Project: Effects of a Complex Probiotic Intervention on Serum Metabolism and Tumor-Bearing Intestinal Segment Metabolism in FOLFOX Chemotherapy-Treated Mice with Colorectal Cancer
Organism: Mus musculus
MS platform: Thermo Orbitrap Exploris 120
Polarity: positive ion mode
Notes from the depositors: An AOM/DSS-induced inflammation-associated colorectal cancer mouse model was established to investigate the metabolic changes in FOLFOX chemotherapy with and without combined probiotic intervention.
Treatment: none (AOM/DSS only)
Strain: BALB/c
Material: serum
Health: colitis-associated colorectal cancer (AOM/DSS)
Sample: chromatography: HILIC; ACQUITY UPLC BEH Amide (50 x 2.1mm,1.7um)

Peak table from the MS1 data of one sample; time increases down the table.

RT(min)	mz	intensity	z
1.71	114.055	1.8e5	-
1.71	87.519	1.8e5	-
1.72	769.561	3.0e6	1
1.72	715.575	2.9e6	1
1.72	81.401	2.5e6	-
1.72	78.063	2.3e6	-
1.72	76.618	2.1e6	-
1.72	298.114	2.1e6	-
1.72	782.567	1.5e6	1
1.72	126.066	1.4e6	-
1.72	536.406	1.3e6	1
1.72	751.573	1.2e6	1
1.72	767.541	1.1e6	-
1.72	81.177	1.0e6	-
1.72	851.637	9.6e5	-
1.72	777.493	9.3e5	1
1.72	806.571	8.7e5	-
1.72	803.661	8.2e5	1
1.72	726.056	7.4e5	-
1.72	83.060	7.0e5	-
1.72	779.603	6.8e5	-
1.72	392.279	5.5e5	-
1.72	81.513	4.9e5	-
1.72	600.403	4.3e5	-
1.72	598.383	3.8e5	-
1.72	763.521	3.5e5	-
1.72	140.118	3.3e5	-
1.72	171.092	3.1e5	-
1.72	218.092	3.0e5	-
1.72	162.066	2.4e5	-
1.72	111.091	2.3e5	-
1.73	82.393	9.0e5	-
1.73	713.558	6.9e5	-
1.73	358.295	6.1e5	-
1.73	80.729	4.8e5	-
1.73	797.468	4.3e5	-
1.73	79.844	3.8e5	-
1.73	82.504	3.5e5	-
1.73	172.087	2.9e5	-
1.73	540.448	2.6e5	-
1.74	739.513	2.3e6	1
1.74	1065.850	1.3e6	2
1.74	714.563	1.2e6	-
1.74	79.733	8.1e5	-
1.74	108.055	7.8e5	-
1.74	699.539	7.3e5	-
1.74	736.565	5.9e5	-
1.74	761.522	5.4e5	-
1.74	566.419	5.1e5	-
1.74	84.081	4.3e5	-
1.74	570.456	3.3e5	-
1.75	722.546	2.7e6	2
1.75	174.102	1.4e6	-
1.75	80.618	1.1e6	-
1.75	155.174	1.0e6	-
1.75	1073.834	8.0e5	2
1.75	781.552	7.5e5	-
1.75	356.279	6.9e5	-
1.75	176.018	6.4e5	-
1.75	610.184	6.4e5	-
1.75	811.606	5.1e5	-
1.75	1076.334	4.9e5	2
1.75	371.766	4.6e5	-
1.75	807.569	4.4e5	-
1.75	703.078	3.9e5	-
1.75	482.404	3.0e5	-
1.75	176.142	2.2e5	-
1.76	572.372	2.8e6	-
1.76	704.642	2.7e6	-
1.76	508.376	2.4e6	1
1.76	302.214	2.2e6	1
1.76	182.048	1.1e6	-
1.76	1084.823	1.1e6	2
1.76	721.541	9.2e5	-
1.76	78.510	8.2e5	-
1.76	175.896	8.1e5	-
1.76	128.082	7.0e5	-
1.76	801.540	5.4e5	-
1.76	998.730	4.6e5	-
1.76	526.430	4.1e5	-
1.76	90.055	4.1e5	-
1.76	410.290	3.9e5	-
1.76	175.890	3.8e5	-
1.76	99.055	3.8e5	-
1.76	623.484	3.7e5	-
1.76	176.146	3.5e5	-
1.76	76.841	3.5e5	-
1.76	87.055	2.1e5	-
1.77	76.730	1.9e6	-
1.77	687.542	1.0e6	1
1.77	70.065	8.0e5	-
1.77	636.496	7.8e5	-
1.77	391.777	5.9e5	-
1.77	383.789	4.5e5	-
1.77	554.410	3.6e5	-
1.78	711.541	1.9e6	1
1.78	1135.669	1.7e6	1
1.78	727.516	1.5e6	1
1.78	634.481	9.0e5	1
1.78	274.274	3.9e5	-
